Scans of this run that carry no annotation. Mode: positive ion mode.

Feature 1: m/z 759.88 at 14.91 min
Tall: [280.84,298.36,299.48,312.58,428.74,429.73,502.67,503.69,504.80]
Medium: [281.94,282.71,300.45,356.22,358.48]

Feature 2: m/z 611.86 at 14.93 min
Tall: [354.77,355.78,356.80]
Medium: [239.49,268.88,284.48,286.67,298.47,370.64,371.73,386.38,387.38,577.91,593.68]

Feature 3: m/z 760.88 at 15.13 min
Tall: [298.39,299.38,300.53,358.43,360.43,430.77,502.77,503.93,504.86]
Medium: [280.80,296.79,312.55,428.63,505.78]

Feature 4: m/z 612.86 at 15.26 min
Tall: [354.83,355.67,356.63,357.82,372.75]
Medium: [237.93,284.59,285.84,286.88,298.64,386.96,388.92,579.42,594.48]

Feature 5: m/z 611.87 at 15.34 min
Tall: [354.85,355.73,356.69]
Medium: [239.55,284.56,285.83,298.47,299.65,371.48,372.58,386.79,388.08,577.69,611.80]

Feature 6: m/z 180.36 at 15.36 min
Tall: [162.70]
Medium: [104.76,122.32,136.50,160.39,163.64,165.36]

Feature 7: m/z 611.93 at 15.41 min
Tall: [286.57,354.75,355.84,356.79]
Medium: [239.10,270.03,284.60,298.56,316.49,371.58,372.49,373.65,387.81,522.16]

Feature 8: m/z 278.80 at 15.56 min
Tall: [148.87,204.44]
Medium: [166.57,222.69,235.79]
Short: [162.83,271.70]

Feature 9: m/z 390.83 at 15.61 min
Tall: [148.90,166.67,278.67]
Medium: [112.53,260.56]
Short: [162.81,259.93]

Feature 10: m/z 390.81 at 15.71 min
Tall: [148.90,166.67,278.66]
Medium: [259.77,260.51]
Short: [112.59]

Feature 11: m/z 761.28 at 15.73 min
Tall: [298.39,300.46,360.65,503.77,504.76,505.74,759.73]
Medium: [281.83,282.86,299.48,314.48,428.69,430.67,502.42]

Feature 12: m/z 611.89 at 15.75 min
Tall: [354.70,355.83,356.77]
Medium: [238.38,240.06,267.90,284.63,296.86,298.49,299.79,300.76,372.90,387.48,578.77]

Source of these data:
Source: Pseudomonas aeruginosa
Mass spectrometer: LCQ Advantage
Strain: PA14
Treatment: untreated
Dataset: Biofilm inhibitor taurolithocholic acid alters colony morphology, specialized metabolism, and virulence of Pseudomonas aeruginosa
